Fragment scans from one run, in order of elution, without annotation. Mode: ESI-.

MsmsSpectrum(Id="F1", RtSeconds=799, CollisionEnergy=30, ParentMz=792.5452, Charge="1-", mz=[98.1109, 152.9132, 253.2176, 255.2335, 271.2275, 281.2486, 334.3619, 384.9222, 476.8224, 755.0555], intensity=[2.6, 2.7, 100.0, 5.1, 29.2, 5.9, 2.8, 2.5, 2.7, 2.9])

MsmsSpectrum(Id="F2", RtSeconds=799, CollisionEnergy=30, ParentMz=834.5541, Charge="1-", mz=[168.0441, 253.2178, 267.1962, 281.2485, 287.9236, 295.2282, 312.0447, 366.0946, 523.6443, 619.7499], intensity=[11.2, 100.0, 72.1, 80.8, 7.8, 29.9, 8.0, 7.8, 7.7, 11.8])

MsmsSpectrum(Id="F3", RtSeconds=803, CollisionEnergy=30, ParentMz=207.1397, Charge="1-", mz=[61.9882, 103.9213, 118.9940, 139.0023, 142.9936, 162.9838, 163.0049, 166.9935, 186.9994, 207.1396], intensity=[1.5, 3.0, 10.8, 4.9, 1.3, 45.9, 6.3, 3.0, 4.2, 100.0])

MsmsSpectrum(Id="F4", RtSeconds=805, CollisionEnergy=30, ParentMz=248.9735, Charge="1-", mz=[112.9867, 248.9734], intensity=[25.4, 100.0])

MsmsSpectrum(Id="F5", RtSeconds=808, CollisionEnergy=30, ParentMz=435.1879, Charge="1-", mz=[61.0256, 61.9882, 87.0093, 92.8794, 112.9867, 118.8882, 269.1426, 277.8359], intensity=[17.6, 100.0, 36.4, 18.1, 30.1, 19.9, 19.2, 18.4])

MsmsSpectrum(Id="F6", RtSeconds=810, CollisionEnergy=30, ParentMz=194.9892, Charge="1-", mz=[92.9299, 130.9935, 154.9936, 194.9902], intensity=[4.1, 100.0, 2.5, 3.5])

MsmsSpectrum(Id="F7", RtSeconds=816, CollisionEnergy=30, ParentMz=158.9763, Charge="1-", mz=[57.0344, 97.0305, 97.0669, 101.0254, 115.0775, 115.9217, 116.9219, 116.9295, 130.9846], intensity=[4.9, 5.0, 14.5, 3.9, 3.9, 100.0, 4.5, 2.7, 8.0])

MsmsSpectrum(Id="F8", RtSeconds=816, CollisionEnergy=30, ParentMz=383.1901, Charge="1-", mz=[61.9882, 83.0507, 99.9269, 115.9217, 116.9296, 117.9298, 117.9374, 353.1799, 371.1897, 383.1898], intensity=[3.2, 5.1, 46.1, 28.7, 100.0, 3.1, 4.5, 5.5, 9.6, 96.3])

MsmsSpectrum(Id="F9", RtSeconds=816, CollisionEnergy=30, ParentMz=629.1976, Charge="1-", mz=[61.9882, 81.1134, 143.0726, 157.8718, 191.8615], intensity=[100.0, 3.2, 3.2, 3.3, 3.7])

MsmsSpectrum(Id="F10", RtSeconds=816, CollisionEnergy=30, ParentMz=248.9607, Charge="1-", mz=[61.9883, 99.9268, 112.9867], intensity=[2.6, 3.5, 100.0])

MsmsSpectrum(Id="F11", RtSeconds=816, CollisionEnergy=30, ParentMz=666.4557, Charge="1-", mz=[51.9684, 61.9883, 99.9269, 115.9216, 116.9296, 140.1367, 146.8274, 383.1895, 475.1045, 598.3951], intensity=[5.0, 40.1, 9.6, 7.4, 32.4, 6.4, 5.4, 100.0, 6.2, 5.8])

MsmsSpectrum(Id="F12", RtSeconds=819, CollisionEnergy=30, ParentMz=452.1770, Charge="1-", mz=[61.9882, 69.0187, 69.0208, 70.0032, 70.0607, 112.9866, 161.0783, 166.9757, 195.8141, 422.3188], intensity=[100.0, 11.6, 11.0, 2.0, 2.1, 5.0, 2.4, 2.1, 2.4, 5.0])

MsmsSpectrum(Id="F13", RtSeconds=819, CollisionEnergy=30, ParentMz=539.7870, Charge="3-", mz=[117.8695, 169.8438, 176.2379, 187.9426, 210.3077, 235.9268, 280.8691, 297.7284, 589.8168, 1329.4452], intensity=[55.5, 52.9, 57.1, 100.0, 56.2, 73.6, 76.8, 63.5, 65.8, 79.9])

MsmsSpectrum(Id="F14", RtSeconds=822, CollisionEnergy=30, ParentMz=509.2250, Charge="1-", mz=[52.9458, 61.9533, 61.9882, 68.9825, 75.0112, 106.9424, 170.8104], intensity=[7.6, 7.1, 100.0, 94.2, 7.2, 7.5, 7.8])

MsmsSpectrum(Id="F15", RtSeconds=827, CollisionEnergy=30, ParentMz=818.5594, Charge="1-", mz=[61.9883, 108.0821, 112.9865, 234.0133, 271.2281, 279.2330, 281.2481, 346.1751, 509.9040, 569.0159], intensity=[7.6, 7.1, 6.7, 6.8, 27.3, 100.0, 7.0, 6.8, 9.2, 6.4])

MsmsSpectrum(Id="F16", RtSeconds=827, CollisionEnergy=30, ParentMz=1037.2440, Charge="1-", mz=[115.9214, 227.7769, 280.1563, 409.9352, 437.0282, 591.2853, 623.3252, 733.3860, 760.3037, 762.1116], intensity=[82.0, 97.4, 80.8, 94.5, 100.0, 91.6, 81.6, 78.8, 99.6, 86.8])

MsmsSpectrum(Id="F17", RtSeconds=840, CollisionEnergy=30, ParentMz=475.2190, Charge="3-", mz=[108.2061, 112.9867, 121.8573, 158.5941, 260.2834, 371.2627, 726.1281, 843.5297, 875.9572, 1150.9384], intensity=[12.9, 100.0, 13.9, 13.6, 17.2, 14.4, 19.1, 15.8, 15.2, 15.4])

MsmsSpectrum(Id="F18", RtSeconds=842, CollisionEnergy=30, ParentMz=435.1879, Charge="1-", mz=[57.0344, 61.9882, 72.0211, 87.0094, 99.0462, 112.9865, 209.9505, 373.0098, 379.4368, 427.0756], intensity=[93.0, 95.5, 64.4, 90.4, 100.0, 67.4, 69.9, 70.6, 66.1, 66.7])

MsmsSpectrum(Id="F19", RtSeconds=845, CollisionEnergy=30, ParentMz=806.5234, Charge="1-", mz=[81.0350, 83.0507, 112.9866, 127.0410, 145.0516, 224.0703, 257.1759, 281.2486, 499.2213, 506.3250], intensity=[4.0, 100.0, 3.2, 4.6, 14.2, 3.9, 42.1, 58.4, 3.1, 3.2])

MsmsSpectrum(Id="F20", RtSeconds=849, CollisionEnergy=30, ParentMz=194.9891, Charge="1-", mz=[92.9299, 130.9935, 151.0774, 194.9896], intensity=[5.4, 100.0, 2.1, 3.7])

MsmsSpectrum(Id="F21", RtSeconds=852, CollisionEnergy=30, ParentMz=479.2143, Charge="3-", mz=[99.4985, 112.9866, 142.8427, 188.2101, 230.9028, 376.6053, 472.5953, 744.2021, 800.6485, 1057.2972], intensity=[71.0, 75.0, 69.1, 66.6, 68.3, 71.0, 71.7, 86.9, 85.9, 100.0])

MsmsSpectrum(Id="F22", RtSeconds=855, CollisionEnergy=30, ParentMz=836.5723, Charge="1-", mz=[166.0077, 168.0438, 255.2333, 295.2285, 341.0024, 485.3826, 616.8584, 646.3429, 767.9560, 785.7904], intensity=[5.0, 6.7, 100.0, 25.0, 5.4, 4.9, 5.6, 5.8, 5.1, 5.5])

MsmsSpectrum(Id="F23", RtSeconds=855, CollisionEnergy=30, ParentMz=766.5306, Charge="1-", mz=[140.8895, 227.2023, 243.1968, 255.2332, 402.8590, 410.8074, 601.7137, 620.4865, 655.7496, 706.5041], intensity=[6.8, 50.8, 37.0, 100.0, 7.2, 7.7, 6.7, 7.3, 7.4, 7.3])

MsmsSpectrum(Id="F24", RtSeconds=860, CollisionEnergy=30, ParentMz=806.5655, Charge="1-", mz=[257.2124, 267.2332, 271.2278, 281.2488, 283.2428, 299.2595, 356.8035, 709.7664], intensity=[19.4, 24.9, 12.6, 100.0, 4.1, 8.7, 3.5, 3.9])

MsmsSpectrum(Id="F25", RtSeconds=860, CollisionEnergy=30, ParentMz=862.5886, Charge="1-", mz=[78.9594, 112.9866, 168.0438, 224.0695, 276.7608, 281.2488, 295.2278, 486.3609, 542.1679, 798.4703], intensity=[6.7, 4.0, 7.2, 3.7, 3.7, 100.0, 49.0, 3.4, 3.4, 3.3])

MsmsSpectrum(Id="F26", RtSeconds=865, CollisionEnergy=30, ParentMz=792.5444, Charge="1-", mz=[78.9594, 152.9967, 168.0437, 243.1961, 253.2178, 255.2329, 269.2120, 271.2277, 281.2489, 613.0653], intensity=[8.9, 10.0, 7.0, 12.6, 100.0, 26.5, 10.6, 29.8, 50.9, 7.2])

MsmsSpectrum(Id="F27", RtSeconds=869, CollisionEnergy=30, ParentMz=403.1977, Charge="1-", mz=[61.9882, 86.0950, 87.0094, 99.0461, 112.9867, 145.0514, 185.0823, 260.8500, 311.1875, 403.1981], intensity=[43.9, 13.1, 55.7, 22.6, 100.0, 20.1, 15.7, 13.1, 13.7, 14.8])

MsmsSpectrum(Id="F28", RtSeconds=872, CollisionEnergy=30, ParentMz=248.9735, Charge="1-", mz=[103.9214, 112.9867, 248.9735], intensity=[0.8, 28.2, 100.0])

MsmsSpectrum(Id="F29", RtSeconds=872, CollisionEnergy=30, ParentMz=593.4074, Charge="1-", mz=[59.0517, 74.0694, 74.8729, 119.9417, 145.8206, 250.1719, 272.1742, 505.2341], intensity=[79.9, 81.5, 84.5, 86.5, 80.4, 77.4, 94.5, 100.0])

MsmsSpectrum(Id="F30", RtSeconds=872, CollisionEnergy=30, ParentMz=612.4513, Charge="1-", mz=[61.9882, 99.0100, 160.0332, 249.9545, 386.4493, 401.4929], intensity=[84.8, 100.0, 36.4, 37.1, 39.5, 39.4])

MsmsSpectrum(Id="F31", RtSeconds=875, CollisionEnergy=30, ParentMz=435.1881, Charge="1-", mz=[57.0343, 57.9918, 61.9882, 75.0090, 87.0094, 97.0671, 99.0463, 154.8424, 227.7993, 430.9572], intensity=[43.4, 41.1, 100.0, 43.2, 91.0, 49.7, 62.0, 41.7, 46.4, 43.6])

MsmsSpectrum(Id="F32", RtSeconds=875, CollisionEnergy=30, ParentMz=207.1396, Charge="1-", mz=[61.9881, 103.9213, 118.9940, 139.0021, 143.0134, 162.9838, 163.0044, 166.9933, 187.0000, 207.1396], intensity=[1.5, 3.2, 9.3, 5.1, 1.5, 43.8, 6.3, 5.1, 4.2, 100.0])

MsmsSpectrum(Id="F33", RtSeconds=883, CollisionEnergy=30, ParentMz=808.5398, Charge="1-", mz=[111.0826, 168.0443, 172.9357, 224.0702, 255.2332, 285.2077, 764.0735], intensity=[12.8, 2.2, 2.3, 2.1, 100.0, 15.5, 2.3])

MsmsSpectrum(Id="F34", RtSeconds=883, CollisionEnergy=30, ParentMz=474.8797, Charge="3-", mz=[117.0424, 155.9622, 199.3985, 254.1927, 562.6559, 624.8781, 714.1210, 936.8152, 937.6954, 1284.1931], intensity=[91.6, 88.4, 88.6, 86.2, 87.0, 84.9, 84.0, 92.7, 92.3, 100.0])

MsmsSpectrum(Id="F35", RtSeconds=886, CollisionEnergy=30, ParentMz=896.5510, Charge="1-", mz=[111.9634, 131.0837, 203.1808, 210.0183, 257.2277, 272.3061, 301.2175, 327.2336, 556.3428, 746.2249], intensity=[9.7, 9.5, 10.4, 12.6, 13.8, 10.4, 100.0, 37.2, 10.9, 11.2])

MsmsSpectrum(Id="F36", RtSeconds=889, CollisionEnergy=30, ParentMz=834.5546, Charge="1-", mz=[69.0512, 69.0532, 111.0825, 168.0442, 281.2488, 285.2067, 579.5122, 691.9791, 708.3135, 742.0661], intensity=[16.0, 14.8, 15.5, 4.7, 100.0, 14.4, 3.1, 3.0, 3.0, 3.1])

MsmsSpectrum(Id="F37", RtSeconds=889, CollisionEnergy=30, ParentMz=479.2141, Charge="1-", mz=[61.9882, 69.0482, 69.0502, 75.0852, 112.9866, 143.8500, 235.9535, 285.9268, 295.0002, 353.8399], intensity=[59.6, 46.9, 100.0, 15.1, 25.6, 15.3, 15.4, 17.6, 18.5, 15.7])

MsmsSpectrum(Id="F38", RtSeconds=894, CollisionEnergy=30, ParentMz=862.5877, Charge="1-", mz=[78.9589, 81.9374, 100.9525, 120.1488, 168.0438, 228.2470, 281.2487, 295.2281, 313.1272, 633.0126], intensity=[4.8, 5.2, 6.5, 5.4, 9.6, 5.9, 100.0, 63.3, 6.4, 6.2])

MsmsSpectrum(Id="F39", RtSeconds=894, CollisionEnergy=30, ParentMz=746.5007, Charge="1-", mz=[69.0190, 159.1823, 225.1867, 253.2176, 293.1067, 315.6960, 417.1099, 453.1758, 695.7279, 706.0070], intensity=[100.0, 10.1, 97.6, 79.3, 9.8, 9.7, 10.2, 11.3, 10.2, 11.5])

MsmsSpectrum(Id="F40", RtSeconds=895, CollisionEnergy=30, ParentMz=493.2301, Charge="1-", mz=[61.9882, 69.0153, 69.0174, 140.1202, 145.0514, 258.7553, 289.1015, 292.1167, 366.8660, 403.8187], intensity=[26.9, 96.8, 100.0, 20.7, 18.6, 16.9, 22.3, 17.9, 20.2, 16.8])

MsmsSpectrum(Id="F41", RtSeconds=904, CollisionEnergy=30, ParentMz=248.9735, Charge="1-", mz=[103.9214, 112.9867, 228.9899, 248.9734], intensity=[1.0, 24.7, 0.8, 100.0])

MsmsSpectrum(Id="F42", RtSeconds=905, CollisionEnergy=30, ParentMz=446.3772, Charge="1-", mz=[64.0443, 87.0094, 163.0772, 174.9569, 209.8805, 304.9449, 426.8200, 446.3771], intensity=[0.5, 0.8, 0.8, 0.6, 0.5, 0.5, 0.6, 100.0])

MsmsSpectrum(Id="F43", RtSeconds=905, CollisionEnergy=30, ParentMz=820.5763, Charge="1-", mz=[61.9882, 141.1044, 190.0566, 255.2331, 271.2281, 281.2487, 430.2274, 451.4886, 699.5397, 784.1230], intensity=[4.0, 3.2, 3.4, 8.1, 36.2, 100.0, 3.5, 3.9, 4.2, 3.7])

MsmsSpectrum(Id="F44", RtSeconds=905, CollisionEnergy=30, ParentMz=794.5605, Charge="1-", mz=[195.0405, 255.2332, 271.2277, 305.1123, 311.7169, 356.7960, 390.1540, 441.2008], intensity=[3.0, 100.0, 29.5, 3.8, 3.2, 3.3, 3.2, 3.4])

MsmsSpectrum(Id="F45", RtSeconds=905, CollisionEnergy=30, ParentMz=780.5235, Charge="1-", mz=[61.9882, 154.0947, 284.9202, 315.7100, 532.0386, 577.0889, 689.7744, 722.1349, 750.2606], intensity=[100.0, 72.9, 84.7, 80.7, 82.7, 82.4, 92.0, 91.7, 87.8])

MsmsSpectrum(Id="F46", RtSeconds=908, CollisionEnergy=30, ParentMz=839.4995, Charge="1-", mz=[78.9595, 83.0507, 152.9968, 223.0017, 241.0121, 257.1760, 283.2644, 419.2574, 581.3115, 839.4990], intensity=[25.6, 100.0, 32.7, 23.8, 95.8, 41.4, 91.8, 26.1, 10.5, 11.4])

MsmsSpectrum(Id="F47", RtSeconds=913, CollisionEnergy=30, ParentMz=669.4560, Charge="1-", mz=[50.0428, 61.9883, 74.8896, 109.9688, 112.9868, 212.8681, 407.2231, 432.7623, 448.2978, 612.3851], intensity=[9.7, 10.7, 10.1, 10.0, 14.2, 12.2, 100.0, 10.7, 12.7, 60.5])

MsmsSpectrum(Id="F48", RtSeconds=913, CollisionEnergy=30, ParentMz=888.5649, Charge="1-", mz=[112.9867, 273.0226, 291.0632, 324.8105, 398.1081, 455.6509, 612.5839, 635.4900, 707.3947, 776.9846], intensity=[100.0, 2.4, 2.7, 2.7, 2.6, 2.7, 3.4, 3.2, 2.8, 2.6])

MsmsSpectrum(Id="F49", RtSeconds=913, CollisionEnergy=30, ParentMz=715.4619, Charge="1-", mz=[69.0419, 95.9940, 131.8497, 180.8985, 207.0993, 536.0924, 569.1254, 591.0508, 612.3872, 713.3118], intensity=[100.0, 9.7, 10.8, 10.3, 10.6, 11.2, 11.2, 10.5, 12.5, 11.2])

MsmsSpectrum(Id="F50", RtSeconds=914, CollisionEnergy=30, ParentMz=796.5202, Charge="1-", mz=[155.0092, 157.8754, 209.2211, 227.2024, 232.0677, 271.7270, 283.2648, 301.2170, 359.8537, 673.9797], intensity=[9.8, 7.5, 7.8, 100.0, 7.8, 9.2, 7.6, 10.3, 8.3, 10.6])

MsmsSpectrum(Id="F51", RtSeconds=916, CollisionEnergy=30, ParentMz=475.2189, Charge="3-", mz=[112.9867, 143.0728, 545.4644, 574.5208, 801.6794, 814.6787, 845.3799, 906.3810, 1170.5470, 1393.0033], intensity=[100.0, 22.2, 22.1, 23.0, 21.7, 24.5, 22.1, 22.2, 25.9, 25.9])

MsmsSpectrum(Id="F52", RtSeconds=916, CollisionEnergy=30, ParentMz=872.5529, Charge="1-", mz=[105.1410, 168.0441, 224.0695, 257.2271, 277.2181, 283.2420, 301.2177, 303.2333, 327.2325, 512.9005], intensity=[8.5, 14.3, 11.9, 8.4, 56.4, 10.5, 30.2, 100.0, 14.4, 8.4])

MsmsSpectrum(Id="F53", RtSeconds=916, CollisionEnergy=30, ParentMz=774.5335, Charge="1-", mz=[61.9882, 140.0127, 217.1087, 281.2490, 295.2282, 559.4305, 570.8832, 589.3955, 661.2483, 740.3426], intensity=[9.5, 7.4, 8.9, 76.1, 100.0, 8.3, 7.4, 7.5, 8.8, 8.2])

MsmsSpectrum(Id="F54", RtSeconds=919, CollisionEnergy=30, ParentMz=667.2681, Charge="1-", mz=[61.9882, 138.1336, 278.2379, 415.1685, 423.2315, 480.2244, 531.7277, 567.3529, 608.1492, 616.1994], intensity=[100.0, 3.9, 4.4, 4.3, 5.3, 3.9, 4.2, 3.9, 3.8, 4.1])

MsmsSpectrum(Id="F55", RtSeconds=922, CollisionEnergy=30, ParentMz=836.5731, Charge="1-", mz=[61.9883, 66.0800, 141.9815, 178.0732, 255.2332, 294.9876, 295.2278, 347.8893, 381.9818, 549.4163], intensity=[28.5, 21.0, 25.7, 21.8, 28.3, 25.7, 100.0, 22.3, 25.7, 25.4])

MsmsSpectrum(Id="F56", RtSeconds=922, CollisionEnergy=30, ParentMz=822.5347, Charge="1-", mz=[86.8817, 168.0437, 250.2619, 253.2175, 301.2182, 367.3439, 405.9132, 582.6132, 661.8239, 778.3099], intensity=[3.4, 3.6, 3.6, 100.0, 24.2, 3.3, 3.1, 3.7, 3.5, 3.4])

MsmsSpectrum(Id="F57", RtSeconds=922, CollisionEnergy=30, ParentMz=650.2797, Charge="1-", mz=[52.0545, 61.9882, 136.8390, 162.9435, 224.7495, 233.0363, 255.8911, 259.2021, 293.9223, 394.0731], intensity=[64.6, 100.0, 71.0, 66.7, 70.5, 69.2, 74.2, 69.8, 69.7, 73.4])

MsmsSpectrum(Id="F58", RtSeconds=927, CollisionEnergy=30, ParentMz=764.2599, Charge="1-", mz=[57.0344, 61.9884, 115.9218, 143.8497, 251.1450, 363.1485, 368.0521, 470.0942, 477.1294, 493.7771], intensity=[19.5, 28.0, 100.0, 20.1, 20.2, 19.8, 21.5, 21.6, 20.1, 21.9])

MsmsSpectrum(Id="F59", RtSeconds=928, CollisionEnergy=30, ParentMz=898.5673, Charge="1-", mz=[68.9622, 68.9643, 131.0812, 301.2175, 329.2487, 411.6655, 700.6368, 736.3638, 804.5851, 826.9700], intensity=[70.8, 38.9, 10.0, 100.0, 45.6, 9.4, 10.0, 9.5, 10.2, 9.2])

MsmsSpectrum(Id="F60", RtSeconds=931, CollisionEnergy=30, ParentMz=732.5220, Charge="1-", mz=[140.0129, 271.2280, 281.2487, 282.2525], intensity=[4.9, 32.9, 100.0, 2.1])

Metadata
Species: Homo sapiens
Acquired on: Thermo Q Exactive Orbitrap
Extract: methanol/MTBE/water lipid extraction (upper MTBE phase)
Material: pancreatic cancer cells
Strain: MiaPaCa-2
Run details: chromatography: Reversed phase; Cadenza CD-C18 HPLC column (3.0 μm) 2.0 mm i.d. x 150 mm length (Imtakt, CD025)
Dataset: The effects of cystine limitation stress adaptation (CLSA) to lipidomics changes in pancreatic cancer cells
